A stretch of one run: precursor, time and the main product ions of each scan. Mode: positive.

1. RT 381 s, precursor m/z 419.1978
large (above 20% of base peak) | 365.209	381.227	383.202	399.223	400.163	401.233
small (below 20%) | 157.129	213.212	227.125	245.160	257.216	263.109	279.091	283.100	289.109	291.102	293.158	304.138	321.102	337.174	355.294	363.202	371.214	373.105	382.157	384.232	392.023	402.196

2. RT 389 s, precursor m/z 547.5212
large (above 20% of base peak) | 360.023	420.015	422.003
small (below 20%) | 207.953	232.899	235.019	272.049	283.107	292.937	299.990	332.887	334.968	362.024	393.111	402.032	419.664	420.978	442.044	460.096	462.065	482.139	486.007	488.099	505.060	520.094	528.220	531.103	536.116

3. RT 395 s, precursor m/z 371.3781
large (above 20% of base peak) | 271.117	313.101	353.150	354.143
small (below 20%) | 211.198	229.215	239.197	243.127	252.177	253.108	259.168	269.135	272.130	274.948	279.171	283.112	289.079	293.124	294.151	295.118	311.116	312.116	314.089	325.209	329.136	330.114	335.108	352.168

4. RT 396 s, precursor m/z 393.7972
large (above 20% of base peak) | 241.144	255.153	256.117	265.130	291.121	293.107	319.171	333.148	335.152	337.129	347.191	349.195	359.135	375.118	376.134	377.176	378.077
small (below 20%) | 225.080	243.083	259.062	271.170	281.134	309.073	317.122	351.156	353.203	357.094	367.140

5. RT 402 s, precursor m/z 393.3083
large (above 20% of base peak) | 375.159	376.109	377.100
small (below 20%) | 175.096	237.152	241.133	255.119	265.068	268.216	279.111	289.129	291.120	293.116	294.195	305.124	307.166	317.120	329.151	331.083	333.136	334.122	335.085	347.151	349.147	357.222	373.169	374.120	378.088

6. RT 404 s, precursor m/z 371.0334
large (above 20% of base peak) | 311.083	351.131	353.146
small (below 20%) | 225.184	239.187	241.092	242.163	243.080	251.166	253.114	269.104	270.136	271.101	283.111	291.179	293.072	295.082	296.116	309.177	312.080	313.122	323.161	329.166	330.131	333.144	335.202	352.137	354.217

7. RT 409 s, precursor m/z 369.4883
large (above 20% of base peak) | 239.177	269.129	311.051	323.194	333.110	351.160
small (below 20%) | 172.964	203.145	213.209	241.133	249.039	251.109	263.194	277.167	281.146	291.071	293.090	305.129	307.206	309.142	310.063	312.124	324.171	327.047	327.250	350.159	352.085	353.183

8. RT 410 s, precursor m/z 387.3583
large (above 20% of base peak) | 239.144	351.151	369.153
small (below 20%) | 197.070	211.166	225.069	240.291	256.941	286.078	298.159	305.169	311.100	312.275	323.943	326.186	333.147	338.054	350.219	352.107	353.141	359.303	365.794	368.138	368.336	370.058	370.287	371.016	371.190

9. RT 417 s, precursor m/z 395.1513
large (above 20% of base peak) | 317.136	333.129	335.138	349.178	375.163	377.168	378.161
small (below 20%) | 153.082	243.060	255.119	289.187	291.172	297.108	299.114	307.190	311.186	315.260	319.090	331.206	337.155	347.197	350.201	351.184	353.142	357.174	359.134	365.195	376.169

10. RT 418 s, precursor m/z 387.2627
large (above 20% of base peak) | 239.121	327.192	351.145	367.188	368.214	369.197
small (below 20%) | 201.164	215.154	227.132	229.128	245.083	257.155	263.112	279.216	283.143	285.152	307.186	309.149	321.224	322.191	323.153	325.146	328.164	337.256	349.189	352.132	355.141	370.157

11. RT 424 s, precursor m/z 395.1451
large (above 20% of base peak) | 243.141	331.150	333.156	335.168	349.186	359.125	375.163	376.117	377.174
small (below 20%) | 239.188	241.102	251.142	255.138	271.107	281.189	291.157	293.152	307.210	317.129	319.146	334.163	337.198	347.184	348.259	351.111	353.216	357.163	378.159

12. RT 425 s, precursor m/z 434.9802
large (above 20% of base peak) | 353.099
small (below 20%) | 227.082	245.126	246.167	299.098	309.062	316.033	316.338	316.999	319.111	321.087	335.094	337.058	351.103	354.108	380.313	381.185	389.178	397.167	398.260	398.992	399.248	400.283	415.206	416.150	417.128	417.278	418.135

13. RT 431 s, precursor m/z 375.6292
large (above 20% of base peak) | 315.146	329.181	333.176	347.162	357.166
small (below 20%) | 237.147	239.185	253.106	263.203	273.124	275.149	276.223	277.152	287.173	297.132	301.190	303.181	313.143	314.089	316.123	317.193	319.204	330.164	331.203	339.132	340.187	348.170	358.146

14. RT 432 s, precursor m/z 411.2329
large (above 20% of base peak) | 227.159	349.191	365.200	375.185	393.144	394.174
small (below 20%) | 209.138	243.169	271.198	287.223	295.164	296.176	305.201	329.211	331.164	332.223	333.224	334.199	347.200	348.193	350.229	351.144	353.117	357.161	366.186	376.161	391.128	392.106

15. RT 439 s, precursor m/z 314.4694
large (above 20% of base peak) | 250.274	251.277	268.236	296.244
small (below 20%) | 109.046	121.106	135.134	137.183	149.127	151.127	177.170	233.211	234.271	269.264	270.263	278.335	297.254

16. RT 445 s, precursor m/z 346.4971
large (above 20% of base peak) | 328.270	329.265
small (below 20%) | 264.226	282.333	310.280	311.272

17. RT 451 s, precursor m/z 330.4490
large (above 20% of base peak) | 266.220	284.269	312.228
small (below 20%) | 231.272	239.216	241.179	249.237	267.241	268.259	285.247	294.272	311.145	313.225	314.182

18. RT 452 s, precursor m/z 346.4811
large (above 20% of base peak) | 328.274
small (below 20%) | 264.243	282.244	287.185	310.240	311.254	326.318	329.273

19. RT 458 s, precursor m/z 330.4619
large (above 20% of base peak) | 266.226	284.251	312.251
small (below 20%) | 107.062	151.105	191.045	209.073	239.103	241.281	247.075	255.214	261.134	267.199	268.210	269.324	273.122	275.056	282.216	285.304	289.116	294.249	298.147	301.067	303.199	310.222	311.215	313.162	314.091

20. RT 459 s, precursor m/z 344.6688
large (above 20% of base peak) | 280.258	298.272	326.229
small (below 20%) | 241.228	246.169	281.273	282.314	291.207	292.203	299.259	308.292	309.196	310.211	327.238	328.231

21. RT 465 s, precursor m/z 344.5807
large (above 20% of base peak) | 240.241	280.255	298.268	326.248
small (below 20%) | 179.131	241.261	245.253	273.215	281.229	282.307	284.334	291.238	299.277	308.213	309.272	325.183	327.239	328.394

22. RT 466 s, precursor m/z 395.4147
large (above 20% of base peak) | 241.171	335.181	349.158	359.183	377.179
small (below 20%) | 223.162	243.115	255.110	263.155	275.156	281.142	289.153	291.151	293.142	303.179	305.197	307.204	317.184	319.158	331.205	333.213	337.151	350.205	353.209	360.206	375.174	378.174	379.163

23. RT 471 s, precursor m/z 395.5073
large (above 20% of base peak) | 331.208	359.204	377.190	378.175
small (below 20%) | 241.145	243.118	255.132	275.115	279.189	289.143	291.114	293.203	303.101	307.268	313.155	317.128	319.105	332.132	333.232	335.176	337.179	341.163	349.202	350.208	351.161	360.181	376.268	379.179

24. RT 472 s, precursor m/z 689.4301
large (above 20% of base peak) | 369.121	512.310
small (below 20%) | 192.055	211.241	220.081	277.274	321.297	326.022	328.248	341.140	342.198	355.178	368.772	370.046	395.205	423.281	440.042	440.248	513.305	522.262	577.053	621.174	637.428	642.895	645.314	670.716	671.228	672.308

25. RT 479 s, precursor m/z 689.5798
large (above 20% of base peak) | 322.357	341.208	369.164	370.210	423.182	621.230	655.033	655.404	670.778	671.141	672.190	673.444
small (below 20%) | 220.070	283.174	340.261	409.195	411.143	424.150	523.043	629.041	630.092	643.907	645.101	651.929	655.576	669.980	670.360	671.321

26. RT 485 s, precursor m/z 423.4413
large (above 20% of base peak) | 355.139	404.237	405.227
small (below 20%) | 175.099	195.110	255.059	265.068	281.158	298.151	299.172	311.051	317.165	320.100	326.273	335.190	351.100	356.145	362.252	364.154	365.138	367.142	379.170	387.081	395.200	396.186	406.150	406.353	407.349

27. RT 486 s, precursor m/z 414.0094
large (above 20% of base peak) | 263.171	269.124	333.194	361.173	377.197	379.171	394.143	395.158
small (below 20%) | 223.211	228.119	279.149	298.168	301.216	315.191	317.157	331.153	334.171	335.183	337.114	343.148	349.186	355.202	359.168	362.201	376.214	378.192	396.137	397.135

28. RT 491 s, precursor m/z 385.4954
large (above 20% of base peak) | 215.195	349.217	367.271	368.209
small (below 20%) | 135.153	159.117	161.144	163.157	185.140	189.136	201.123	203.219	213.192	217.130	231.142	255.199	257.170	259.220	267.184	271.158	275.212	291.161	293.201	309.177	321.237	337.201	339.209	350.262

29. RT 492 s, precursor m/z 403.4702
large (above 20% of base peak) | 367.240	385.241	386.262
small (below 20%) | 147.178	173.124	187.153	189.198	199.159	201.146	203.136	215.140	221.155	231.198	235.116	237.160	239.145	245.205	271.128	275.192	285.215	287.232	289.151	321.255	337.233	339.276	349.249	350.270	368.224

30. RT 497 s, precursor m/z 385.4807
large (above 20% of base peak) | 349.212	367.242	368.272
small (below 20%) | 119.120	133.145	149.158	159.156	163.180	185.179	187.145	201.195	203.139	213.128	215.147	217.147	231.157	239.111	243.170	249.135	255.190	267.168	309.172	321.260	337.282	339.265	350.198	365.234	366.221

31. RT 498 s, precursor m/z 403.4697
large (above 20% of base peak) | 367.219	385.223	386.241
small (below 20%) | 159.153	189.141	201.124	203.194	215.145	217.087	229.152	231.110	235.151	245.178	257.143	263.177	271.095	289.165	321.334	325.225	337.263	339.202	340.290	349.226	350.247	355.214	358.252	368.260	384.301

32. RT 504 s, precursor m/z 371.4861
large (above 20% of base peak) | 241.153	307.224	335.166	353.182	354.165
small (below 20%) | 113.118	171.155	197.095	198.138	223.133	224.147	237.138	242.112	249.153	265.200	267.092	279.140	291.260	292.191	308.207	308.861	309.198	310.083	317.115	318.275	323.261	325.193	336.190

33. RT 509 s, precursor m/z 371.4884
large (above 20% of base peak) | 241.167	307.189	335.179	353.168
small (below 20%) | 113.135	131.085	197.131	223.156	224.204	235.141	237.168	242.151	265.152	279.182	289.290	291.123	293.143	308.224	309.180	310.235	317.178	318.227	323.256	325.238	326.224	336.203	352.769	354.164

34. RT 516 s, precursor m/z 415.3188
large (above 20% of base peak) | 119.112	133.081	295.078	397.161
small (below 20%) | 115.141	116.981	120.093	127.027	151.109	183.866	229.106	247.026	248.086	251.099	258.966	270.053	277.087	278.047	279.047	280.011	280.246	296.063	361.169	378.107	379.225	380.145	396.741	398.256

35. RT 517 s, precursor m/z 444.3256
large (above 20% of base peak) | 330.249	331.246	332.252	424.262	425.314	426.322
small (below 20%) | 170.039	240.990	243.058	286.130	296.303	314.270	315.262	332.718	332.867	333.047	333.324	333.894	355.256	371.162	375.168	383.286	399.112	409.342	415.237	423.305	426.976	427.279

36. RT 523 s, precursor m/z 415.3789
large (above 20% of base peak) | 119.112	295.039	378.197	396.191	397.165
small (below 20%) | 115.085	120.130	127.022	133.122	135.039	217.094	247.043	277.064	279.131	314.226	316.086	332.229	333.111	357.197	360.138	361.070	369.179	370.135	371.175	373.168	379.182	395.171	398.228

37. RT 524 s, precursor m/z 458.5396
large (above 20% of base peak) | 328.300	346.279	347.268	440.323
small (below 20%) | 184.143	300.284	301.313	310.257	329.333	344.279	345.302	397.229	398.055	415.139	422.457	423.315	439.299	439.793	441.297

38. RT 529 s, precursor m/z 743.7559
large (above 20% of base peak) | 395.241	423.179	512.228
small (below 20%) | 220.040	263.154	314.280	321.109	327.149	332.136	355.137	356.110	356.338	381.077	396.206	419.225	424.213	425.112	426.117	444.191	494.290	495.513	513.201	514.264	522.133	675.219	676.301	725.322	726.178

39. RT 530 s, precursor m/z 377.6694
large (above 20% of base peak) | 331.198	332.206	341.164	359.191	360.150
small (below 20%) | 137.099	239.173	241.182	255.132	261.167	263.203	265.166	279.177	283.160	289.203	299.198	301.174	313.195	315.209	317.199	318.184	319.142	333.199	335.178	342.194	343.195	349.238	361.182

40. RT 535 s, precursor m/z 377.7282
large (above 20% of base peak) | 319.169	331.170	341.170	359.164	360.159	361.192
small (below 20%) | 223.158	239.152	241.095	261.125	263.143	265.141	275.188	277.137	279.171	283.171	287.114	299.225	301.150	305.155	315.201	317.153	318.207	332.158	333.206	342.211	343.129	349.150

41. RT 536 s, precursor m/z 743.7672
large (above 20% of base peak) | 395.209	423.203
small (below 20%) | 220.062	250.196	268.254	314.350	321.220	327.094	330.235	332.294	347.131	355.140	356.124	396.172	422.737	424.173	425.215	433.148	453.034	494.194	512.234	513.091	553.355	602.537	675.216	676.250	724.205	725.316

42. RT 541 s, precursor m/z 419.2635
large (above 20% of base peak) | 184.083	197.095	267.115	268.123	269.091	375.218
small (below 20%) | 175.040	185.050	211.174	212.101	245.210	252.991	270.066	305.147	307.118	316.180	317.167	322.169	333.210	346.960	360.290	361.091	361.252	373.188	374.125	376.111	392.366	401.203

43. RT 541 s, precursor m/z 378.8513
large (above 20% of base peak) | 275.130	293.147	333.217	361.210
small (below 20%) | 221.113	239.166	247.154	249.142	257.142	263.151	276.135	281.153	287.169	294.114	301.168	305.222	315.246	316.235	319.206	331.196	334.214	335.157	337.196	343.233	344.235	359.175	360.239	362.168

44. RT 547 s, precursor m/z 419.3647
large (above 20% of base peak) | 184.080	267.156	268.139	269.139	296.247	307.189	361.144	364.176	373.203	374.199	375.247	376.245	382.214	399.201	400.222	401.209	402.136
small (below 20%) | 197.026	211.107	263.147	264.198	289.064	291.119	355.200	365.245	371.223	383.068	403.140

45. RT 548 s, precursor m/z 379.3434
large (above 20% of base peak) | 275.127	293.136	331.207	333.198	359.172	361.174	362.182
small (below 20%) | 201.130	247.074	257.134	265.188	271.107	292.237	294.241	305.170	315.196	317.223	319.214	332.180	334.198	335.265	337.162	338.192	341.152	343.152	344.207	351.159	360.185

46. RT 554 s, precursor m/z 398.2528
large (above 20% of base peak) | 280.276	281.305	298.294	326.271	379.200
small (below 20%) | 144.127	195.167	241.180	242.215	245.181	282.329	283.304	291.231	299.329	309.253	327.282	333.207	334.276	336.265	337.206	351.218	352.282	353.328	361.162	362.207	378.217	380.221	381.263

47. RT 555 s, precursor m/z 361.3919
large (above 20% of base peak) | 275.112	343.177
small (below 20%) | 173.126	201.092	215.073	239.166	247.155	248.157	260.082	261.060	276.138	287.145	289.150	299.121	301.200	304.136	305.163	314.121	315.185	319.133	325.151	332.161	333.205	334.228	341.205	342.279	345.145	346.139

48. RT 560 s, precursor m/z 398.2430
large (above 20% of base peak) | 245.153	326.215	333.179	334.177	361.211	378.198	379.172	380.175
small (below 20%) | 135.104	144.101	241.168	243.118	246.152	247.157	248.140	249.124	280.224	291.309	293.171	298.294	332.728	335.213	336.253	337.150	339.234	351.164	352.272	381.118

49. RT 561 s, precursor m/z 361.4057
large (above 20% of base peak) | 275.102	342.248	343.208
small (below 20%) | 145.081	171.046	201.041	215.082	239.152	247.151	248.033	268.185	276.118	286.214	299.215	300.028	301.080	303.122	304.117	315.165	316.136	318.151	319.121	324.205	325.198	332.214	333.204	334.143	344.183

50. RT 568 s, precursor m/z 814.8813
large (above 20% of base peak) | 415.216	417.228	419.229	591.188	644.450	662.351	701.210	724.231	733.025	742.558	766.505	766.953	767.969	768.292	769.051	776.953	778.272	794.426	795.328	796.081	796.335	796.632	797.146	797.421	803.165
small (below 20%) | 397.165	766.092	773.340

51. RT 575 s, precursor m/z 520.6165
large (above 20% of base peak) | 184.061	502.305
small (below 20%) | 185.075	245.147	383.865	503.287	504.303	509.966

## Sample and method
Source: Fungi
Mass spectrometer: amaZon X
Preparation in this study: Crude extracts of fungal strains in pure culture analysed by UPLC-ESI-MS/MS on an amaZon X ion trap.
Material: crude extract of pure fungal culture
Setting: root endosphere isolate
Method: UPLC-ESI-MS/MS, amaZon X
Data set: Metabolomics-based chemotaxonomy of root endophytic fungi - UPLC-ESI-MS/MS dataset
